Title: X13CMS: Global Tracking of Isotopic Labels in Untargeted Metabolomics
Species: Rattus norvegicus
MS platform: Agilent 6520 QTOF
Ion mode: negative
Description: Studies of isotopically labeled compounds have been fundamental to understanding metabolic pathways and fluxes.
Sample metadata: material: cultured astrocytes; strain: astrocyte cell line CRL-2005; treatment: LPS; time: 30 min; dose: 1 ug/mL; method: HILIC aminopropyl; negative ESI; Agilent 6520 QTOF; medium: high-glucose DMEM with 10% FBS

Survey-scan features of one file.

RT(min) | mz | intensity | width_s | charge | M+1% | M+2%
14.59 | 78.919 | 1.0e4 | 83 | - | - | -
14.59 | 117.067 | 2.2e3 | 13 | - | - | -
14.60 | 210.042 | 4.9e3 | 66 | - | - | -
14.60 | 344.093 | 2.8e3 | 10 | - | - | -
14.62 | 292.988 | 2.3e3 | 24 | - | - | -
14.63 | 268.799 | 4.1e3 | 84 | - | - | -
14.65 | 152.882 | 9.3e3 | 94 | - | - | -
14.66 | 262.057 | 2.2e3 | 35 | - | - | -
14.68 | 250.042 | 2.4e3 | 8 | - | - | -
14.70 | 448.302 | 1.0e4 | 16 | 1 | 33 | 7
14.70 | 343.088 | 9.6e3 | 72 | - | - | -
14.70 | 98.966 | 6.4e3 | 129 | - | - | -
14.71 | 196.057 | 5.5e3 | 76 | - | - | -
14.71 | 571.282 | 2.8e3 | 14 | 1 | 35 | -
14.71 | 108.901 | 2.6e3 | 92 | - | - | -
14.71 | 331.101 | 2.2e3 | 24 | - | - | -
14.73 | 266.802 | 2.8e3 | 77 | - | - | -
14.73 | 330.078 | 2.4e3 | 101 | - | - | -
14.74 | 345.086 | 5.4e3 | 87 | 1 | 23 | -
14.74 | 290.987 | 2.4e3 | 93 | - | - | -
14.76 | 154.879 | 3.1e3 | 74 | - | - | -
14.77 | 223.048 | 5.2e3 | 135 | - | - | -
14.77 | 260.982 | 4.2e3 | 38 | - | - | -
14.77 | 208.843 | 3.6e3 | 82 | - | - | -
14.79 | 150.885 | 8.6e3 | 98 | - | - | -
14.81 | 216.035 | 9.0e3 | 98 | - | - | -
14.81 | 212.838 | 2.2e3 | 81 | - | - | -
14.82 | 172.013 | 3.3e3 | 63 | - | - | -
14.84 | 210.841 | 4.4e3 | 93 | - | - | -
14.84 | 331.102 | 2.3e3 | 17 | - | - | -
14.87 | 36.967 | 8.0e3 | 134 | - | - | -
14.87 | 835.523 | 6.8e3 | 16 | - | - | -
14.87 | 270.796 | 2.9e3 | 72 | - | - | -
14.88 | 838.548 | 5.2e3 | 16 | 1 | 43 | 24
14.88 | 212.062 | 2.4e3 | 4 | - | - | -
14.90 | 96.922 | 3.9e3 | 122 | - | - | -
14.93 | 267.074 | 4.0e3 | 22 | 1 | 21 | -
14.95 | 810.519 | 9.1e3 | 17 | 1 | 50 | -
14.95 | 152.027 | 2.3e3 | 7 | - | - | -
14.96 | 808.504 | 5.2e3 | 17 | 1 | 53 | -
